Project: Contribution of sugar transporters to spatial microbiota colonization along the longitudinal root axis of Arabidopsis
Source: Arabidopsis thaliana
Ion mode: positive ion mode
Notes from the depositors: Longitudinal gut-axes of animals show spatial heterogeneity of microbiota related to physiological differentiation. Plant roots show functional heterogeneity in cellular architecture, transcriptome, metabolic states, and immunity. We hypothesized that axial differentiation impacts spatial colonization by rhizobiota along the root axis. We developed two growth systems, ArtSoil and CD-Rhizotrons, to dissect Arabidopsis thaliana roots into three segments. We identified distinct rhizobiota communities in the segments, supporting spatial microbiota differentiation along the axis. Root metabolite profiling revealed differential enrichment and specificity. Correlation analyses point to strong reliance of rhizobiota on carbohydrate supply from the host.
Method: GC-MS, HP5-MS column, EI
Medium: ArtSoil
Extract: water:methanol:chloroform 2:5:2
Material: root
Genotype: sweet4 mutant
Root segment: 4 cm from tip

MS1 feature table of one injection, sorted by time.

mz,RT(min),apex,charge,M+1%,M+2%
256.0,13.53,3.3e3,-,-,-
266.0,13.53,1.7e3,-,-,-
315.1,13.53,7.7e3,1,30,-
101.0,13.53,7.2e3,-,-,-
370.1,13.53,5.0e3,1,33,13
341.0,13.53,3.0e3,1,33,29
373.0,13.53,2.1e3,1,40,19
241.0,13.53,2.1e3,-,-,-
389.1,13.53,1.3e3,1,30,-
225.0,13.53,1.3e3,-,-,-
445.2,13.53,4.9e3,1,45,21
211.0,13.53,4.8e3,-,-,-
387.1,13.53,2.9e3,1,33,-
328.0,13.53,2.0e3,-,-,-
314.0,13.53,2.0e3,-,-,-
285.0,13.53,1.6e3,1,27,-
150.0,13.56,2.7e3,-,-,-
98.0,13.56,2.5e3,-,-,-
392.1,13.56,1.4e3,-,-,-
301.1,13.56,1.2e4,-,-,-
116.0,13.56,1.1e4,-,-,-
115.0,13.56,1.1e4,-,-,-
130.0,13.56,1.1e4,-,-,-
273.1,13.56,1.0e4,-,-,-
142.0,13.56,1.0e4,-,-,-
188.1,13.56,8.8e3,-,-,-
216.1,13.56,6.9e3,-,-,-
72.1,13.56,6.9e3,-,-,-
244.1,13.56,6.5e3,-,-,-
140.0,13.56,6.3e3,-,-,-
272.1,13.56,5.7e3,-,-,-
84.0,13.56,5.5e3,-,-,-
154.1,13.56,5.2e3,-,-,-
302.1,13.56,4.3e3,-,-,-
172.0,13.56,4.1e3,-,-,-
144.0,13.56,3.9e3,-,-,-
61.0,13.56,3.7e3,-,-,-
274.1,13.56,3.6e3,-,-,-
86.0,13.56,3.0e3,-,-,-
102.0,13.56,2.9e3,-,-,-
303.1,13.56,2.6e3,-,-,-
70.1,13.56,2.3e3,-,-,-
167.0,13.56,2.3e3,-,-,-
202.1,13.56,2.3e3,-,-,-
135.0,13.56,2.3e3,-,-,-
183.0,13.56,2.1e3,-,-,-
118.0,13.56,1.8e3,-,-,-
275.1,13.56,1.8e3,-,-,-
162.0,13.56,1.8e3,-,-,-
90.0,13.56,1.6e3,-,-,-
151.0,13.56,1.5e3,-,-,-
212.0,13.56,1.4e3,-,-,-
362.2,13.56,1.1e4,1,33,15
132.0,13.56,8.7e3,-,-,-
344.2,13.56,7.2e3,-,-,-
228.1,13.56,7.2e3,-,-,-
83.1,13.56,5.9e3,-,-,-
113.0,13.56,5.1e3,-,-,-
231.1,13.56,5.0e3,-,-,-
173.1,13.56,4.7e3,-,-,-
159.0,13.56,4.0e3,-,-,-
112.0,13.56,3.8e3,-,-,-
174.0,13.56,2.5e3,-,-,-
99.0,13.56,2.4e3,-,-,-
214.0,13.56,1.9e3,-,-,-
200.1,13.56,1.9e3,-,-,-
213.0,13.56,1.9e3,-,-,-
160.0,13.56,1.7e3,-,-,-
329.1,13.56,1.5e3,-,-,-
258.1,13.57,5.7e3,-,-,-
291.1,13.57,5.3e3,-,-,-
221.0,13.57,4.6e3,-,-,-
85.0,13.57,2.9e3,-,-,-
259.0,13.57,2.2e3,-,-,-
141.0,13.57,2.1e3,-,-,-
153.0,13.57,2.0e3,-,-,-
111.0,13.57,1.4e3,-,-,-
186.0,13.57,1.4e3,-,-,-
345.1,13.57,3.6e3,-,-,-
163.0,13.57,2.4e3,-,-,-
89.0,13.57,2.3e3,-,-,-
190.0,13.57,1.9e3,-,-,-
243.1,13.57,4.7e3,-,-,-
143.0,13.57,4.3e3,-,-,-
119.0,13.57,2.5e3,-,-,-
317.1,13.57,2.2e3,-,-,-
319.1,13.57,2.0e3,-,-,-
271.1,13.57,1.5e3,-,-,-
170.0,13.57,1.5e3,-,-,-
223.0,13.57,1.3e3,-,-,-
169.0,13.58,5.4e3,-,-,-
318.1,13.58,2.3e3,-,-,-
81.0,13.58,2.1e3,-,-,-
215.1,13.58,2.0e3,-,-,-
177.0,13.58,1.5e3,-,-,-
435.1,13.58,1.3e3,1,42,-
255.0,13.58,2.3e3,-,-,-
346.1,13.58,2.1e3,-,-,-
124.0,13.58,1.4e3,-,-,-
331.1,13.58,4.3e3,1,31,-
